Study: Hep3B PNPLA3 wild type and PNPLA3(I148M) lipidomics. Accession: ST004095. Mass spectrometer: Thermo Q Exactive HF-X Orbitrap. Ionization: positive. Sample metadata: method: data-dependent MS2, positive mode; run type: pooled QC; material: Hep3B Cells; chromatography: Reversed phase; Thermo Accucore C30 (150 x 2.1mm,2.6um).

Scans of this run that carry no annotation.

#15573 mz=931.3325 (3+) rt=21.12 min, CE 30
mass/charge	RelativeIntensity [%]
247.241	4
265.252	13
293.283	6
339.288	2
603.533	61
604.538	4
631.564	100
632.568	8

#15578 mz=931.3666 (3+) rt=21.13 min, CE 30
mass/charge	RelativeIntensity [%]
247.241	4
265.252	13
293.283	6
339.288	3
367.319	2
603.533	62
604.537	7
631.565	100
632.568	15

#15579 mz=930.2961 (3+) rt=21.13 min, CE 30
mass/charge	RelativeIntensity [%]
247.241	3
265.252	11
293.283	5
339.289	3
603.533	61
631.565	100

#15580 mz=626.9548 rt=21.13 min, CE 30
mass/charge	RelativeIntensity [%]
59.073	26
70.878	27
193.862	31
207.999	27
292.904	28
292.922	34
302.791	100
312.660	29
412.050	29
539.358	30
544.248	31

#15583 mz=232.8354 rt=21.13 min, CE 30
mass/charge	RelativeIntensity [%]
61.928	88
118.009	97
138.145	100
142.135	91
213.199	99

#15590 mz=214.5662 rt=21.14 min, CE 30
mass/charge	RelativeIntensity [%]
103.954	70
109.101	77
191.024	100

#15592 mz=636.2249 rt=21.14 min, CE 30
mass/charge	RelativeIntensity [%]
91.992	49
98.118	65
287.822	51
302.783	100
302.801	60
395.286	46
460.682	47

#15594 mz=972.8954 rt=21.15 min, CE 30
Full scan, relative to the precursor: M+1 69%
mass/charge	RelativeIntensity [%]
72.996	28
107.007	25
218.809	27
302.792	100
343.931	29
358.852	28
426.756	31
482.423	27
500.244	29
580.711	30
750.555	32

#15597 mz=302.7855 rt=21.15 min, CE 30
mass/charge	RelativeIntensity [%]
103.949	100
158.043	89

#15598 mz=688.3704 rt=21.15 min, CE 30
mass/charge	RelativeIntensity [%]
89.060	50
133.086	58
211.789	26
234.164	28
302.779	28
302.798	100
498.244	30
679.544	28

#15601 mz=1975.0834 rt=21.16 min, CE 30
mass/charge	RelativeIntensity [%]
144.464	17
149.175	16
157.774	20
159.115	21
185.940	17
267.474	24
267.490	18
268.046	20
302.791	100
306.937	19
541.531	19
550.513	20
611.853	19
646.573	19
702.984	22
755.382	23
772.572	20
789.847	20
820.089	21
1474.952	23
1560.182	21

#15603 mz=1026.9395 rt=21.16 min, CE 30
mass/charge	RelativeIntensity [%]
83.086	3
102.029	4
114.128	100
184.073	11
212.214	3
251.062	4
254.137	3
270.796	3
293.698	4
298.223	4
302.796	21
356.409	4
417.713	5
540.847	4
604.277	4
699.943	4
704.698	5
728.801	6
794.988	4
818.915	4
876.311	4

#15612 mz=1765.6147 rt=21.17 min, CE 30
mass/charge	RelativeIntensity [%]
123.117	10
135.117	8
137.132	5
149.132	6
151.148	4
163.148	3
165.163	3
239.236	14
247.241	3
265.252	10
275.273	4
293.283	10
294.286	2
302.786	6
313.273	3
551.502	28
552.505	13
577.518	48
578.521	18
579.534	10
580.536	4
603.533	12
604.536	7
605.549	100
606.553	48
606.610	2
631.564	23
632.568	11

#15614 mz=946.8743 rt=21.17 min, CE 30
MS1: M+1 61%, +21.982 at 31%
mass/charge	RelativeIntensity [%]
68.898	16
212.841	100
221.140	19
224.147	16
243.278	17
302.789	28
328.973	17
378.359	19
835.673	21
895.858	20
941.279	18

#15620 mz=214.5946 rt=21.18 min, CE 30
mass/charge	RelativeIntensity [%]
64.086	84
66.904	85
91.043	73
95.053	78
110.026	100
123.999	72
140.079	81
155.107	97
191.787	83

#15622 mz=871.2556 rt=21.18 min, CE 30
mass/charge	RelativeIntensity [%]
61.027	32
62.015	30
67.055	59
69.070	29
71.086	32
81.070	94
83.086	52
95.086	98
109.101	43
123.117	47
266.074	34
302.783	100
302.806	43
364.013	30
375.161	30
723.050	34
740.401	31
767.955	31
850.384	33

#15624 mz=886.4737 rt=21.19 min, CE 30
mass/charge	RelativeIntensity [%]
62.093	50
75.002	42
96.024	50
99.079	46
161.946	49
302.794	100
361.348	63
365.250	51
411.032	45
505.183	52

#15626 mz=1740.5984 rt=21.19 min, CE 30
mass/charge	RelativeIntensity [%]
121.101	6
123.117	11
123.462	2
135.117	5
135.633	2
137.132	6
137.203	3
138.050	2
149.132	3
151.148	4
165.163	3
221.226	2
239.236	16
240.240	3
247.241	3
265.252	10
267.267	4
293.284	5
293.697	2
302.790	12
313.273	4
469.359	2
541.228	3
551.502	46
552.506	22
577.517	42
578.476	3
578.521	18
579.534	47
580.536	20
605.549	100
606.501	5
606.552	56
702.890	3
705.528	3
876.239	2

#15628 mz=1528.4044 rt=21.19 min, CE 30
mass/charge	RelativeIntensity [%]
109.101	17
115.185	11
117.630	12
135.117	16
137.132	12
137.835	11
147.055	14
163.896	12
195.237	12
213.178	12
237.890	14
265.252	16
268.435	15
302.795	100
320.774	13
449.609	18
562.759	13
577.519	21
578.520	13
603.532	21
605.550	77
606.552	54
629.251	14
686.520	16
717.008	35
778.214	13
1135.714	15
1348.571	14
1372.305	15
1520.790	20

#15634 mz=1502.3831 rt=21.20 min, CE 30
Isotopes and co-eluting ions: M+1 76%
mass/charge	RelativeIntensity [%]
109.101	24
133.308	14
159.573	14
202.470	15
302.784	100
302.807	32
551.501	22
577.516	51
578.522	23
579.534	31
580.538	24
605.549	49
606.548	36
632.077	18
670.741	18
716.237	30
716.314	34
786.866	17
1225.751	18

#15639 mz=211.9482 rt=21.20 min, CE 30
mass/charge	RelativeIntensity [%]
89.060	100
133.086	61
149.118	20
150.063	33
195.123	100

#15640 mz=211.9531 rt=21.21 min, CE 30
mass/charge	RelativeIntensity [%]
62.940	17
89.060	90
133.086	64
133.901	17
137.923	16
150.063	41
187.168	18
195.122	100

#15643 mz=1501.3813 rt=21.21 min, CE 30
mass/charge	RelativeIntensity [%]
104.604	6
105.402	6
105.661	6
109.101	20
111.117	8
115.991	6
123.117	11
137.132	8
173.837	6
214.893	6
239.236	16
265.252	16
281.390	6
285.741	7
302.794	26
324.097	6
337.303	6
351.375	7
512.878	7
533.823	6
542.370	7
551.501	18
577.518	77
579.533	80
605.549	100
666.198	7
680.887	6
701.112	8
767.226	7
933.820	7

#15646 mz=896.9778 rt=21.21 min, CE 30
mass/charge	RelativeIntensity [%]
62.914	21
73.944	20
73.976	22
83.865	18
204.254	21
225.988	18
302.791	100
426.328	23
505.157	25
533.128	22
541.347	20
565.940	21
702.920	23

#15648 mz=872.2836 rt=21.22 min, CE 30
mass/charge	RelativeIntensity [%]
65.084	30
67.900	29
86.918	31
122.153	30
136.138	33
193.841	35
302.003	30
302.794	100
332.412	37
423.958	38
532.666	36
538.587	32
812.197	41

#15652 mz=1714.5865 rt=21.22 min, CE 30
mass/charge	RelativeIntensity [%]
121.101	6
123.117	12
135.117	3
137.132	7
168.325	3
175.938	3
192.881	3
208.834	3
239.236	13
240.240	3
250.401	3
259.727	2
265.252	7
266.525	3
267.268	7
302.791	27
338.834	3
344.479	3
373.750	3
497.625	3
551.502	44
552.504	16
577.518	41
578.521	18
579.533	100
580.537	59
605.549	39
606.551	26
721.420	6
1075.217	3
1185.026	3
1347.937	3
1363.698	3

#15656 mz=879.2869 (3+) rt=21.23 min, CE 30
mass/charge	RelativeIntensity [%]
239.236	12
247.241	3
265.252	11
267.267	6
302.794	3
313.273	2
341.305	2
551.502	13
577.518	99
578.521	15
579.533	100
580.537	15
605.549	93
606.552	15

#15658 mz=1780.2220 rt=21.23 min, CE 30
mass/charge	RelativeIntensity [%]
139.608	12
142.643	11
183.464	12
203.240	12
248.166	15
292.764	12
297.898	12
302.776	29
302.799	100
302.817	16
347.939	15
347.964	13
436.751	12
444.647	13
577.333	14
577.517	14
721.704	39
721.781	22
753.436	14
1156.583	14

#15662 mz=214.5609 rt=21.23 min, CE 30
mass/charge	RelativeIntensity [%]
53.026	57
70.010	64
97.859	61
147.870	58
179.019	66
191.023	100

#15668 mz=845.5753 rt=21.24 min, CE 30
mass/charge	RelativeIntensity [%]
68.056	19
76.956	18
155.882	17
302.793	100
308.973	18
320.866	21
505.776	17
547.733	19
615.334	18
702.960	44
720.091	19
